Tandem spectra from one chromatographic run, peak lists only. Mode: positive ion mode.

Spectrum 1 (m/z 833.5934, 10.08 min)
{99.0811 <16>  101.0979 <14>  115.0772 <30>  117.0921 <100>  157.1052 <36>  157.1226 <32>  175.1329 <67>  186.1248 <24>  233.1756 <34>  291.2141 <18>  331.2102 <15>  389.2536 <50>  390.2564 <16>  447.2959 <67>  448.3001 <18>  503.3229 <18>  505.3354 <51>  506.3347 <20>  563.3759 <55>  564.3786 <16>  621.4237 <49>  622.4230 <17>  679.4661 <46>  680.4605 <15>  737.5056 <39>  738.5054 <17>  795.5444 <28>  796.5462 <14>}

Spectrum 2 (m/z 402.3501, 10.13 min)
{97.1017 <4>  105.0342 <4>  107.0508 <4>  108.0583 <6>  123.0442 <4>  136.0530 <31>  137.0607 <100>  138.0667 <45>  149.0580 <4>  149.0938 <8>  150.0676 <22>  151.0745 <7>  163.0763 <21>  177.0919 <66>  178.0952 <11>  191.1079 <8>  192.1120 <6>  206.1328 <4>  359.2941 <4>  399.3099 <15>  400.3146 <21>  402.3509 <55>}

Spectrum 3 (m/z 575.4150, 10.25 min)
{87.0445 <23>  99.0815 <10>  108.0872 <22>  115.0748 <15>  117.0923 <31>  137.1079 <10>  157.1212 <15>  166.1288 <5>  175.1331 <23>  186.1264 <5>  195.1460 <5>  233.1761 <10>  298.2726 <6>  313.1945 <11>  331.2105 <10>  337.0975 <5>  389.2500 <19>  447.2935 <21>  505.3358 <24>  561.3611 <6>  563.3893 <13>  572.0336 <17>  573.0421 <8>  573.4036 <9>  575.4191 <100>}

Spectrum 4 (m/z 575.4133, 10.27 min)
{87.0445 <24>  99.0815 <19>  108.0873 <31>  115.0755 <9>  117.0929 <28>  137.1076 <13>  157.1239 <30>  166.1272 <16>  175.1338 <22>  186.1218 <6>  233.1728 <21>  313.1999 <12>  331.2050 <7>  371.2419 <9>  389.2508 <17>  390.2561 <5>  412.3633 <6>  429.2876 <11>  447.2890 <19>  448.2901 <5>  503.3203 <5>  505.3346 <21>  563.3713 <16>  564.3737 <9>  572.0336 <18>  573.0273 <6>  573.4139 <10>  575.4166 <100>}

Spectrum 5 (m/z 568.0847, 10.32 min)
{87.0473 <9>  99.0801 <14>  115.0769 <5>  117.0916 <22>  133.0898 <4>  137.1068 <5>  157.1241 <10>  163.1124 <4>  175.1353 <10>  262.2494 <6>  282.2843 <5>  310.3081 <5>  411.3617 <100>  412.3653 <26>}

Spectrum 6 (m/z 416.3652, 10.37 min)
{122.0747 <2>  123.0814 <4>  135.0819 <2>  150.0681 <22>  151.0760 <100>  152.0818 <16>  164.0837 <3>  177.0917 <5>  191.1070 <22>  205.1232 <3>  416.3660 <27>}

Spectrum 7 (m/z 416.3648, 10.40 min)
{123.0806 <3>  150.0688 <21>  151.0759 <100>  152.0799 <15>  164.0824 <3>  177.0908 <4>  191.1074 <17>  192.1115 <2>  205.1214 <3>  416.3644 <29>}

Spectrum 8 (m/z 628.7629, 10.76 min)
{117.0915 <4>  155.0797 <4>  174.0726 <9>  175.0720 <5>  175.1333 <4>  203.0932 <8>  232.1162 <9>  247.0470 <4>  249.0625 <7>  261.1384 <4>  262.1333 <3>  290.1565 <4>  307.1042 <6>  319.1837 <3>  331.2093 <4>  380.2480 <5>  389.2509 <7>  409.2650 <3>  447.2955 <6>  467.3066 <3>  481.2387 <5>  505.3395 <5>  563.3700 <7>  564.3757 <3>  597.3149 <4>  621.4243 <6>  625.4957 <3>  628.7624 <100>}

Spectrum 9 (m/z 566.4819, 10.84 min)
{184.0284 <5>  200.0212 <3>  202.0405 <3>  204.0323 <3>  212.0594 <2>  214.0380 <4>  216.0525 <4>  226.0740 <2>  228.0498 <3>  252.2687 <8>  254.1026 <2>  256.2657 <3>  264.2699 <100>  265.2725 <20>  268.1202 <2>  282.2781 <11>  338.1986 <2>  520.5109 <2>  546.4183 <3>  566.4828 <5>}

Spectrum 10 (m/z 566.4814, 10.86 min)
{184.0309 <3>  200.0235 <2>  202.0370 <3>  212.0581 <3>  214.0351 <4>  216.0354 <3>  228.0522 <2>  236.2393 <3>  252.2694 <7>  264.2689 <100>  265.2722 <20>  282.2803 <11>  283.2821 <2>  338.1955 <3>  520.5081 <3>  546.4161 <5>  547.4240 <3>  548.4152 <3>  566.4799 <7>}

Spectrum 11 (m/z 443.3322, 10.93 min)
{115.9645 <4>  179.0700 <3>  259.0343 <3>  315.0974 <5>  333.1075 <4>  389.1706 <6>  441.3243 <5>  443.3358 <100>}

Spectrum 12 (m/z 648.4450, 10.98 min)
{99.0816 <3>  115.0744 <3>  117.0931 <7>  155.0795 <4>  174.0739 <7>  175.1313 <4>  203.0925 <7>  209.0324 <3>  232.1145 <6>  249.0624 <6>  261.1351 <3>  313.1994 <3>  337.1054 <12>  365.1428 <3>  380.2477 <3>  389.2532 <7>  409.2689 <5>  438.2922 <6>  438.7853 <3>  447.2921 <9>  467.3106 <3>  481.2289 <3>  505.3350 <8>  506.3372 <3>  539.2752 <3>  563.3806 <7>  621.4216 <10>  648.4438 <100>}

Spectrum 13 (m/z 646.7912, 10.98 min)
{117.0914 <54>  155.0803 <31>  157.1035 <49>  157.1233 <39>  174.0726 <97>  175.0681 <28>  175.1338 <38>  203.0928 <79>  232.1138 <100>  244.1656 <30>  249.0615 <33>  261.1353 <28>  290.1597 <40>  313.2024 <41>  337.1074 <86>  351.2291 <40>  380.2495 <47>  389.2519 <63>  409.2718 <49>  438.2883 <63>  447.2903 <80>  467.3110 <41>  496.3326 <52>  505.3376 <73>  525.8590 <39>  539.2733 <40>  563.3800 <71>  621.4159 <71>}

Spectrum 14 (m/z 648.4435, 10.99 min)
{117.0929 <6>  155.0829 <4>  174.0718 <9>  186.1245 <4>  203.0932 <5>  204.0912 <6>  232.1129 <5>  233.1131 <4>  247.0505 <4>  249.0633 <6>  307.1017 <5>  331.2055 <5>  337.1031 <12>  365.1470 <4>  371.2405 <5>  380.2460 <5>  389.2482 <9>  409.2683 <7>  438.2878 <7>  438.7934 <4>  447.2927 <10>  467.3065 <6>  467.8116 <4>  505.3354 <9>  539.2719 <4>  563.3773 <7>  621.4197 <8>  648.4448 <100>}

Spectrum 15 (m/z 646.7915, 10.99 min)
{87.0468 <34>  99.0818 <45>  117.0918 <66>  155.0802 <88>  157.1033 <46>  174.0731 <90>  175.0712 <48>  175.1337 <67>  232.1131 <86>  233.1778 <36>  249.0639 <49>  261.1365 <58>  262.1320 <33>  337.1041 <94>  371.2400 <38>  380.2471 <67>  389.2471 <95>  409.2636 <71>  438.2929 <63>  447.2952 <94>  448.2939 <37>  467.3089 <68>  467.8127 <43>  496.3275 <50>  505.3364 <80>  525.8537 <34>  563.3784 <100>  621.4215 <85>}

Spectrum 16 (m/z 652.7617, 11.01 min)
{155.0808 <17>  174.0715 <23>  175.0700 <19>  203.0940 <28>  204.0912 <13>  209.0316 <26>  232.1143 <33>  233.1121 <12>  247.0496 <25>  249.0630 <37>  251.0553 <14>  261.1361 <19>  305.0899 <17>  307.1005 <17>  337.1051 <100>  338.1065 <16>  365.1429 <16>  423.1883 <14>  425.1863 <11>  447.2884 <14>  481.2249 <16>  505.3356 <28>  539.2756 <14>  563.3775 <17>  597.3107 <13>  621.4223 <30>  649.1135 <41>  649.4446 <35>}

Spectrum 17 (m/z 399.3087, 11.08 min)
{115.9650 <6>  116.9747 <3>  133.9768 <3>  149.9859 <3>  396.4214 <34>  397.2939 <6>  397.4236 <20>  399.3080 <100>}

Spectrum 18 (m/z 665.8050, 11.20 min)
{115.0752 <26>  117.0916 <53>  174.0691 <24>  175.1340 <54>  233.1782 <37>  313.1991 <30>  331.2039 <21>  351.2219 <25>  371.2397 <27>  380.2480 <28>  389.2523 <82>  409.2678 <45>  438.2923 <100>  438.7881 <30>  447.2927 <83>  467.3129 <55>  496.3351 <38>  503.3275 <25>  505.3340 <66>  506.3351 <37>  525.3524 <36>  525.8583 <25>  563.3757 <54>  564.3854 <22>  583.3939 <28>  621.4181 <55>  622.4202 <36>  663.4631 <46>}

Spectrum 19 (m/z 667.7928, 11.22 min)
{115.0754 <4>  117.0913 <4>  157.1039 <3>  174.0727 <6>  175.1349 <3>  203.0945 <7>  209.0315 <5>  232.1149 <5>  233.1727 <4>  249.0603 <5>  251.0575 <4>  261.1365 <4>  331.2105 <5>  351.2268 <4>  380.2456 <6>  389.2543 <9>  409.2677 <7>  438.2911 <8>  447.2916 <11>  448.3000 <4>  467.3106 <7>  496.3320 <5>  505.3332 <10>  525.3561 <4>  563.3753 <5>  621.4208 <6>  622.4245 <4>  667.7923 <100>}

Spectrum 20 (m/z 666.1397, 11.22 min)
{87.0433 <32>  99.0804 <44>  117.0905 <44>  155.0790 <57>  174.0737 <63>  175.1341 <60>  203.0922 <51>  232.1144 <69>  261.1347 <69>  342.2249 <32>  371.2434 <63>  380.2437 <53>  389.2511 <69>  409.2660 <100>  409.7668 <42>  429.2860 <38>  438.2957 <74>  438.7909 <51>  439.3003 <34>  447.2948 <91>  467.3083 <78>  467.8027 <36>  496.8362 <39>  505.3311 <57>  563.3773 <65>  621.4180 <79>  622.4175 <32>  663.4677 <50>}

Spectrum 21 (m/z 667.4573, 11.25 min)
{99.0821 <3>  117.0927 <6>  174.0737 <7>  175.0674 <4>  175.1314 <5>  203.0924 <9>  204.0905 <4>  232.1143 <6>  233.1113 <5>  247.0433 <3>  249.0611 <7>  261.1335 <8>  290.1610 <3>  307.1098 <5>  389.2541 <7>  409.2681 <5>  425.1883 <4>  438.2924 <6>  438.7882 <4>  447.2912 <9>  467.3095 <4>  496.3239 <4>  505.3355 <8>  539.2766 <5>  563.3782 <5>  583.3994 <3>  621.4208 <8>  667.4566 <100>}

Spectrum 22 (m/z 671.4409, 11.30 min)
{174.0731 <12>  203.0926 <7>  204.0918 <5>  209.0314 <5>  232.1152 <9>  247.0487 <9>  249.0626 <13>  261.1345 <6>  289.0931 <4>  305.0954 <5>  307.1020 <10>  309.1000 <5>  365.1445 <7>  389.2521 <6>  423.1878 <9>  481.2246 <5>  505.3365 <9>  539.2713 <7>  563.3849 <9>  597.3257 <6>  621.4210 <8>  655.3482 <4>  667.4617 <10>  667.7907 <81>  668.1242 <100>  668.4603 <55>  668.7924 <21>  669.1286 <5>}

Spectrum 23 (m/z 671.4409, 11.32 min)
{99.0810 <4>  117.0916 <4>  174.0727 <12>  175.0742 <4>  203.0942 <7>  209.0330 <6>  232.1149 <10>  247.0458 <7>  249.0601 <7>  251.0596 <4>  261.1340 <4>  307.1053 <6>  365.1382 <5>  423.1901 <5>  447.2975 <4>  481.2275 <5>  505.3351 <9>  539.2724 <4>  563.3785 <5>  597.3137 <5>  621.4174 <9>  655.3588 <5>  667.4519 <11>  667.7923 <90>  668.1255 <100>  668.4606 <62>  668.7964 <22>  669.1225 <7>}

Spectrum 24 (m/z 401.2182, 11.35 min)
{115.9650 <10>  116.9725 <6>  117.9597 <7>  133.9770 <6>  147.1207 <5>  191.1431 <4>  248.0752 <4>  250.0645 <4>  264.0993 <12>  271.1103 <5>  291.0797 <5>  344.6583 <4>  352.6802 <26>  353.1824 <19>  353.6790 <8>  399.3090 <100>}

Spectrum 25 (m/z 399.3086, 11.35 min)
{115.9654 <9>  117.9614 <6>  147.1175 <6>  149.9849 <4>  248.0711 <7>  264.1035 <7>  324.6545 <3>  352.6810 <14>  353.1786 <8>  399.3091 <100>}

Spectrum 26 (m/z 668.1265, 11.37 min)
{115.0758 <3>  117.0917 <4>  157.1040 <5>  175.1347 <7>  233.1746 <3>  313.1995 <6>  351.2258 <4>  371.2390 <6>  380.2460 <7>  389.2499 <9>  409.2661 <12>  429.2805 <4>  438.2926 <7>  438.7967 <3>  439.2914 <3>  447.2945 <10>  467.3067 <8>  467.8187 <3>  496.3318 <8>  496.8329 <4>  505.3289 <10>  525.3466 <5>  554.3801 <5>  563.3741 <9>  564.3747 <4>  612.4130 <3>  621.4186 <9>  668.1260 <100>}

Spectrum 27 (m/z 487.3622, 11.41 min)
{485.3542 <12>  487.3619 <100>}

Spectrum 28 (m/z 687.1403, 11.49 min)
{117.0908 <5>  157.1049 <4>  174.0733 <3>  175.0696 <3>  175.1330 <4>  186.1246 <5>  203.0947 <4>  233.1755 <3>  313.1985 <4>  351.2222 <4>  371.2394 <4>  389.2494 <7>  409.2691 <5>  409.7756 <3>  438.2909 <6>  447.2920 <8>  448.2932 <3>  467.3112 <6>  503.3213 <3>  505.3363 <7>  525.3528 <3>  525.8510 <3>  554.3765 <3>  563.3694 <5>  583.8964 <3>  621.4186 <7>  679.4592 <10>  687.1391 <100>}

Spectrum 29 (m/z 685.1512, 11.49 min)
{99.0803 <29>  117.0913 <34>  175.1337 <46>  186.1231 <28>  233.1758 <33>  313.1973 <33>  322.2053 <30>  351.2218 <27>  371.2420 <38>  380.2502 <60>  389.2535 <50>  400.2685 <27>  409.2722 <43>  409.7640 <49>  429.2803 <29>  438.2895 <83>  438.7978 <26>  447.2959 <87>  467.3087 <100>  467.8121 <49>  496.3338 <44>  505.3354 <37>  525.3546 <46>  554.8731 <26>  563.3778 <46>  621.4198 <80>  622.4236 <31>  679.4634 <76>}

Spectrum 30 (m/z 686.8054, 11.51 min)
{99.0829 <3>  117.0916 <3>  157.1139 <3>  186.1254 <3>  261.1352 <3>  313.1995 <4>  380.2444 <6>  380.7480 <4>  389.2511 <7>  400.2675 <3>  409.2679 <6>  438.2896 <7>  438.7896 <4>  447.2954 <10>  467.3135 <6>  467.8120 <4>  496.3325 <5>  496.8308 <4>  505.3340 <5>  525.3527 <4>  525.8580 <4>  554.3727 <3>  554.8757 <3>  563.3810 <4>  621.4175 <5>  622.4238 <3>  679.4581 <6>  686.8039 <100>}

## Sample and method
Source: Homo sapiens
Instrument: maXis
Preparation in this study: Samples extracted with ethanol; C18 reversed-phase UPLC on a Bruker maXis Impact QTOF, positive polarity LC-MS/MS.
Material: feces
Method: C18 RP-UPLC maXis Impact positive mode
Clinical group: healthy late preterm infant
